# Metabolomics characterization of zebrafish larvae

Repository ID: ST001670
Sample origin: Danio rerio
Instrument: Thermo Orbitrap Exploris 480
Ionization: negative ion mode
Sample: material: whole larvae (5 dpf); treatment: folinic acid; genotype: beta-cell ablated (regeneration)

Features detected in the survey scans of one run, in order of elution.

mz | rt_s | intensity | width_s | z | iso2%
353.161 | 136 | 8.3e4 | 4 | - | -
631.488 | 136 | 7.9e4 | 6 | - | -
369.192 | 136 | 6.8e4 | 9 | - | -
291.160 | 136 | 5.9e5 | 7 | - | -
323.187 | 136 | 4.5e5 | 6 | - | -
434.266 | 136 | 4.1e5 | 6 | 1 | -
315.197 | 136 | 3.4e5 | 6 | 1 | -
197.097 | 136 | 2.6e5 | 6 | 1 | -
293.049 | 136 | 2.2e5 | 4 | - | -
366.192 | 136 | 2.2e5 | 7 | - | -
216.562 | 136 | 2.1e5 | 5 | - | -
241.108 | 136 | 2.1e5 | 5 | - | -
236.096 | 136 | 2.0e5 | 7 | - | -
307.155 | 136 | 2.0e5 | 6 | - | -
255.103 | 136 | 1.6e5 | 8 | - | -
221.082 | 136 | 1.6e5 | 5 | - | -
177.092 | 136 | 1.1e5 | 7 | - | -
213.092 | 136 | 9.3e4 | 7 | - | -
429.249 | 136 | 9.1e4 | 8 | - | -
631.225 | 136 | 7.8e4 | 6 | - | -
247.044 | 137 | 7.1e5 | 4 | - | -
356.172 | 137 | 4.4e5 | 5 | - | -
290.050 | 137 | 4.0e5 | 4 | - | -
211.134 | 137 | 3.7e5 | 7 | - | -
269.176 | 137 | 3.2e5 | 9 | - | -
324.254 | 137 | 2.9e5 | 17 | - | -
224.027 | 137 | 2.5e5 | 12 | - | -
193.087 | 137 | 2.4e5 | 6 | - | -
225.025 | 137 | 2.1e5 | 5 | - | -
166.040 | 137 | 2.0e5 | 9 | - | -
371.066 | 137 | 1.9e5 | 6 | 1 | -
359.167 | 137 | 1.6e5 | 10 | - | -
149.010 | 137 | 1.5e5 | 8 | - | -
267.071 | 137 | 1.4e5 | 4 | - | -
91.022 | 137 | 1.2e5 | 4 | - | -
327.181 | 137 | 1.0e5 | 10 | - | -
240.058 | 138 | 6.2e5 | 9 | - | -
241.057 | 138 | 5.9e5 | 7 | - | -
211.098 | 138 | 5.6e5 | 9 | - | -
388.180 | 138 | 5.2e5 | 7 | 1 | -
